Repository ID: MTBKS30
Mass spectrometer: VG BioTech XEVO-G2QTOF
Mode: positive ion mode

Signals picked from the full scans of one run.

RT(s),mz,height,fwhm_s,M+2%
226,197.117,4.0e2,10,-
226,604.262,2.8e2,7,-
226,181.050,2.0e2,5,-
226,129.089,1.9e2,12,-
226,478.234,1.8e2,7,-
226,468.208,1.8e2,8,-
226,119.085,1.7e2,10,-
227,217.071,7.9e2,8,-
227,806.393,6.4e2,5,-
227,85.028,6.2e2,7,-
227,806.416,5.1e2,5,-
227,934.275,4.5e2,8,-
227,199.060,2.4e2,5,-
228,414.162,3.6e2,8,-
228,422.159,2.6e2,8,-
228,165.053,2.0e2,13,-
228,109.030,1.6e2,12,-
228,553.216,1.3e2,6,-
229,339.108,7.5e2,8,-
229,544.226,4.0e2,8,-
229,195.065,2.8e2,15,-
229,130.051,1.4e2,14,-
229,121.066,1.3e2,13,-
232,545.240,6.4e2,11,-
232,544.243,3.0e2,8,-
232,167.109,2.9e2,12,-
232,130.048,2.0e2,20,-
232,93.069,1.8e2,4,-
232,543.220,6.8e2,9,-
232,135.082,2.5e2,9,-
232,855.339,1.5e2,2,-
232,178.052,1.4e2,10,-
232,141.092,1.4e2,10,-
233,467.229,8.2e2,4,-
233,606.269,5.0e2,7,-
233,463.321,4.8e2,8,-
233,624.284,4.7e2,6,-
233,207.103,4.4e2,10,-
233,490.170,1.8e2,7,-
233,467.249,1.6e2,10,-
234,606.282,4.0e2,5,-
234,541.213,3.6e2,7,-
234,186.954,1.6e2,10,-
235,360.104,5.8e2,4,-
235,485.257,3.1e2,8,-
235,361.113,1.7e2,5,-
235,1104.092,1.4e2,8,-
236,743.306,5.5e2,8,-
236,476.193,4.5e2,5,-
236,182.080,3.0e2,8,-
236,622.267,1.9e2,4,-
237,608.284,5.7e2,4,-
237,476.178,2.5e2,6,-
237,233.154,2.1e2,5,-
237,128.950,1.8e2,5,-
237,165.050,1.3e2,14,-
237,774.264,5.0e2,6,-
237,743.318,2.5e2,7,-
239,599.225,2.7e2,5,-
239,425.304,1.9e2,3,-
239,503.193,1.9e2,4,-
239,541.202,1.8e2,3,-
239,171.565,4.3e2,2,-
239,1105.107,3.8e2,6,-
239,500.260,2.9e2,5,-
239,179.551,2.2e2,2,-
239,569.221,1.8e2,6,-
239,285.132,1.2e2,2,-
240,1104.599,6.8e2,4,-
240,1105.091,3.6e2,6,-
240,317.066,2.4e2,9,-
240,325.111,2.4e2,5,-
240,571.219,2.1e2,7,-
240,591.245,1.8e2,4,-
240,309.114,1.5e2,4,-
240,578.206,3.7e2,2,-
240,321.143,2.3e2,8,-
240,513.146,2.1e2,2,-
240,743.331,2.0e2,4,-
240,130.968,2.0e2,1,-
240,135.078,1.8e2,8,-
240,274.106,1.7e2,2,-
240,374.201,1.7e2,5,-
240,133.061,1.3e2,3,-
240,209.116,6.5e2,2,-
240,1104.844,4.5e2,9,-
240,163.037,3.7e2,7,-
240,237.183,3.0e2,11,-
240,607.275,2.7e2,2,-
240,533.212,2.6e2,2,-
240,316.059,2.4e2,3,-
240,1104.078,2.0e2,3,-
240,139.075,1.6e2,5,-
240,498.250,1.5e2,7,-
241,301.103,3.9e2,2,-
241,345.145,2.5e2,2,-
241,298.049,2.5e2,2,-
241,544.153,1.6e2,3,-
241,622.275,1.6e2,4,-
241,463.156,1.2e2,3,-
241,1104.581,4.6e2,2,-
241,219.104,2.8e2,3,-
241,165.057,2.1e2,6,-
241,601.236,2.0e2,5,-
241,492.189,1.9e2,2,-
241,498.257,1.8e2,4,-
241,330.128,1.7e2,3,-
241,329.241,1.4e2,4,-
241,1104.345,5.7e2,6,-
241,606.275,4.3e2,3,-
241,358.203,3.8e2,3,-
241,423.285,3.6e2,2,-
241,499.259,3.2e2,3,-
241,251.139,3.1e2,4,-
241,130.046,1.5e2,1,-
242,169.085,3.1e2,13,-
242,372.153,2.0e2,4,-
242,151.076,1.6e2,2,-
242,171.994,1.6e2,4,-
242,409.300,1.5e2,2,-
242,183.099,1.5e2,1,-
242,157.089,1.4e2,2,-
242,551.232,1.4e2,2,-
242,250.126,1.3e2,1,-
242,185.079,1.3e2,5,-
242,688.257,3.8e2,1,-
242,801.428,3.2e2,2,-
242,512.214,3.0e2,2,-
242,116.069,2.1e2,10,-
242,501.267,1.9e2,8,-
242,718.287,1.7e2,1,-
242,459.307,7.3e2,3,-
242,375.182,6.4e2,7,-
242,110.020,4.5e2,3,-
242,405.280,2.6e2,1,-
242,424.289,2.4e2,2,-
242,195.064,2.3e2,2,-
242,376.193,2.2e2,1,-
242,621.365,2.2e2,2,-
242,706.281,2.1e2,4,-
242,143.105,1.6e2,6,-
242,312.121,2.1e2,1,-
242,355.103,1.6e2,2,-
242,321.096,1.5e2,1,-
242,583.235,1.4e2,8,-
242,492.197,1.4e2,8,-
242,590.267,1.7e2,2,-
242,133.101,1.5e2,9,-
242,147.042,1.4e2,3,-
242,574.231,1.4e2,7,-
242,810.354,1.3e2,2,-
243,752.327,5.3e2,6,-
243,1105.361,4.4e2,2,-
243,256.102,3.0e2,2,-
243,639.372,2.8e2,4,-
243,442.297,2.0e2,2,-
243,358.216,1.5e2,2,-
243,588.251,1.5e2,1,-
243,339.107,3.2e2,3,-
243,1104.092,1.6e2,2,-
243,182.986,1.4e2,3,-
243,752.335,5.6e2,3,-
243,1105.100,4.1e2,6,-
243,445.322,2.6e2,6,-
243,231.051,1.8e2,7,-
244,467.238,7.3e2,7,-
244,182.190,7.0e2,3,-
244,501.291,3.0e2,6,-
244,391.287,2.1e2,3,-
244,915.503,6.1e2,6,-
244,486.235,4.1e2,5,-
244,449.217,3.0e2,5,-
244,253.195,1.9e2,7,-
244,109.027,1.9e2,8,-
244,227.129,1.6e2,7,-
244,147.048,1.3e2,7,-
245,537.357,9.1e2,5,-
245,293.227,6.7e2,6,-
245,755.340,5.5e2,5,-
245,951.522,4.2e2,5,-
245,409.294,3.8e2,6,-
245,312.246,3.6e2,5,-
245,825.358,3.4e2,5,-
245,464.334,3.3e2,6,-
245,754.334,2.8e2,6,-
245,191.106,2.2e2,5,-
245,157.098,1.8e2,6,-
245,207.102,1.7e2,7,-
245,137.095,1.4e2,7,-
248,201.163,6.3e2,7,-
248,573.240,4.4e2,6,-
248,1104.863,2.9e2,7,-
248,541.212,2.2e2,7,-
248,468.220,2.0e2,6,-
248,525.216,1.3e2,7,-
249,314.139,7.0e2,6,-
249,449.106,5.3e2,4,-
249,110.018,2.9e2,7,-
249,347.250,2.1e2,6,-
249,986.425,1.6e2,6,-
